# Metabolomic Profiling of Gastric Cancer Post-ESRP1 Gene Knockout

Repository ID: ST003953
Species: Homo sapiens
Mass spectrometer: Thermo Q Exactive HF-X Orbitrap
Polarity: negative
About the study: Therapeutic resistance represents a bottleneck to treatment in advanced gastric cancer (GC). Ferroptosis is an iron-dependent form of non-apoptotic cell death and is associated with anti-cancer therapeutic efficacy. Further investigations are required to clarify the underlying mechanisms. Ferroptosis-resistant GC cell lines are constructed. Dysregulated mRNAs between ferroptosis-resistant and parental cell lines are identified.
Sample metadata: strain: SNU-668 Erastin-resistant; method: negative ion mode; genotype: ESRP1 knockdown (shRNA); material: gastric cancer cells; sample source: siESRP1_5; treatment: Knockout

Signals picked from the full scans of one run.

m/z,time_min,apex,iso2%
319.830,7.42,1.0e6,-
218.871,7.42,9.1e5,-
121.949,7.42,7.3e5,-
566.753,7.42,3.7e6,-
330.855,7.42,2.2e6,-
362.844,7.42,2.2e6,-
328.858,7.42,1.8e6,-
383.871,7.42,1.6e6,-
489.820,7.42,1.5e6,-
332.852,7.42,1.5e6,-
672.703,7.42,1.5e6,-
575.785,7.42,1.5e6,-
564.755,7.42,1.4e6,-
385.869,7.42,1.4e6,-
375.840,7.42,1.3e6,-
565.756,7.42,1.1e6,-
99.925,7.42,8.9e5,-
373.842,7.42,8.8e5,-
426.837,7.42,8.2e5,-
434.806,7.42,7.1e5,-
471.833,7.43,3.7e6,-
163.001,7.43,3.5e6,-
579.780,7.43,2.7e6,-
137.944,7.43,2.1e6,-
580.777,7.43,2.0e6,-
395.897,7.43,1.8e6,-
599.838,7.43,1.6e6,-
340.883,7.43,1.4e6,-
320.888,7.43,1.3e6,-
253.922,7.43,1.3e6,-
322.886,7.43,1.2e6,-
499.849,7.43,1.1e6,-
139.941,7.43,1.1e6,-
558.815,7.43,1.0e6,-
254.972,7.43,9.3e5,-
394.901,7.43,9.1e5,-
560.813,7.43,8.5e5,-
540.818,7.43,8.2e5,-
114.988,7.44,3.8e6,-
584.812,7.44,3.7e6,-
283.914,7.44,3.6e6,-
500.919,7.44,3.4e6,-
454.864,7.44,3.2e6,-
596.839,7.44,3.2e6,61
216.937,7.44,2.9e6,-
462.895,7.44,2.9e6,-
452.866,7.44,2.9e6,-
173.030,7.44,2.9e6,-
502.917,7.44,2.5e6,-
228.900,7.44,2.5e6,-
585.814,7.44,2.4e6,-
594.841,7.44,2.2e6,-
472.924,7.44,2.1e6,-
393.900,7.44,2.0e6,-
251.925,7.44,2.0e6,-
463.896,7.44,2.0e6,-
455.865,7.44,1.9e6,-
501.920,7.44,1.9e6,-
590.806,7.44,1.8e6,-
106.956,7.44,1.7e6,-
456.861,7.44,1.7e6,-
135.006,7.44,1.6e6,-
338.886,7.44,1.5e6,-
566.847,7.44,1.4e6,-
466.890,7.44,1.2e6,-
128.959,7.44,1.1e6,-
446.832,7.44,1.0e6,-
436.866,7.44,9.8e5,-
179.991,7.44,8.8e5,-
145.035,7.44,8.6e5,-
396.898,7.44,8.2e5,-
350.912,7.44,7.3e5,-
542.816,7.44,5.3e5,-
150.912,7.44,5.1e5,-
683.732,7.44,4.9e5,-
306.939,7.45,3.4e6,29
104.959,7.45,3.4e6,-
464.892,7.45,3.3e6,-
226.966,7.45,2.0e6,-
578.873,7.45,1.8e6,-
595.842,7.45,1.7e6,-
372.873,7.45,1.6e6,-
330.917,7.45,1.3e6,-
155.978,7.45,1.3e6,-
254.822,7.45,1.2e6,-
486.854,7.45,1.1e6,-
170.870,7.45,1.1e6,-
403.929,7.45,1.0e6,-
332.914,7.45,9.6e5,-
682.826,7.45,8.5e5,-
434.869,7.45,7.7e5,-
102.988,7.45,6.8e5,-
560.876,7.45,5.4e5,-
408.871,7.45,5.3e5,-
92.959,7.46,1.5e6,-
218.934,7.46,1.4e6,-
530.790,7.46,8.8e5,-
159.844,7.46,3.7e6,-
268.791,7.46,2.1e6,-
312.857,7.46,1.4e6,-
278.819,7.46,8.9e5,-
167.834,7.46,8.6e5,-
398.842,7.46,7.6e5,-
165.836,7.47,2.5e6,-
189.861,7.47,2.3e6,-
270.787,7.47,1.6e6,-
266.794,7.47,1.4e6,-
191.858,7.47,1.3e6,-
310.860,7.47,1.1e6,-
118.930,7.47,8.6e5,-
331.856,7.47,7.6e5,-
329.859,7.47,7.3e5,-
124.894,7.47,6.7e5,-
272.784,7.47,6.2e5,-
224.879,7.47,5.4e5,-
246.872,7.48,1.4e6,-
268.879,7.48,8.6e5,-
174.955,7.48,8.5e5,-
315.792,7.48,8.2e5,-
556.723,7.48,7.5e5,-
316.789,7.48,6.1e5,-
193.959,7.48,5.6e5,-
471.759,7.48,5.6e5,-
460.718,7.48,5.1e5,-
303.829,7.48,5.1e5,-
142.921,7.48,5.1e5,-
233.154,7.48,4.6e5,-
174.828,7.49,2.7e6,-
308.800,7.49,2.5e6,-
314.792,7.49,2.2e6,-
445.741,7.49,1.4e6,-
336.795,7.49,1.3e6,-
440.746,7.49,1.3e6,-
342.786,7.49,8.9e5,-
339.793,7.49,8.3e5,-
318.802,7.49,8.2e5,-
155.945,7.49,7.3e5,-
396.750,7.49,6.8e5,-
479.791,7.49,6.6e5,-
347.845,7.49,6.2e5,-
328.831,7.49,5.8e5,-
406.717,7.49,5.6e5,-
372.830,7.49,4.8e5,-
434.711,7.49,4.4e5,-
412.725,7.49,4.2e5,-
206.908,7.49,3.1e6,-
304.763,7.49,2.9e6,42
444.740,7.49,2.7e6,-
442.743,7.49,2.6e6,-
240.832,7.49,2.2e6,-
303.766,7.49,2.1e6,-
446.738,7.49,1.9e6,-
340.789,7.49,1.7e6,-
330.760,7.49,1.2e6,-
309.801,7.49,1.0e6,-
374.827,7.49,9.9e5,-
258.762,7.49,9.8e5,-
398.748,7.49,9.2e5,-
260.759,7.49,8.6e5,-
332.758,7.49,8.1e5,-
270.876,7.49,7.7e5,-
296.793,7.49,7.7e5,-
448.735,7.49,7.6e5,-
329.785,7.49,7.6e5,-
130.861,7.49,7.5e5,-
128.865,7.49,7.1e5,-
426.680,7.49,6.3e5,-
331.761,7.49,6.1e5,-
469.762,7.49,6.1e5,-
408.714,7.49,5.7e5,-
458.721,7.49,5.4e5,-
404.719,7.49,4.9e5,-
208.842,7.49,4.7e5,-
156.907,7.49,4.7e5,-
436.708,7.49,3.9e5,-
298.771,7.50,1.9e6,-
328.763,7.50,1.4e6,-
260.847,7.50,1.2e6,-
290.802,7.50,1.1e6,-
140.887,7.50,7.5e5,-
308.773,7.50,7.4e5,-
317.738,7.50,7.1e5,-
155.875,7.50,6.8e5,-
148.916,7.50,5.8e5,-
242.803,7.50,5.7e5,-
306.822,7.50,5.6e5,-
262.844,7.50,4.7e5,-
312.768,7.50,4.6e5,-
292.799,7.51,2.1e6,73
316.737,7.51,2.0e6,-
300.742,7.51,1.1e6,-
265.854,7.51,1.0e6,-
386.722,7.51,9.4e5,-
206.845,7.51,8.9e5,-
378.690,7.51,8.0e5,-
388.719,7.51,7.6e5,-
390.716,7.51,7.3e5,-
376.693,7.51,6.8e5,-
155.874,7.51,6.8e5,-
327.787,7.51,5.8e5,-
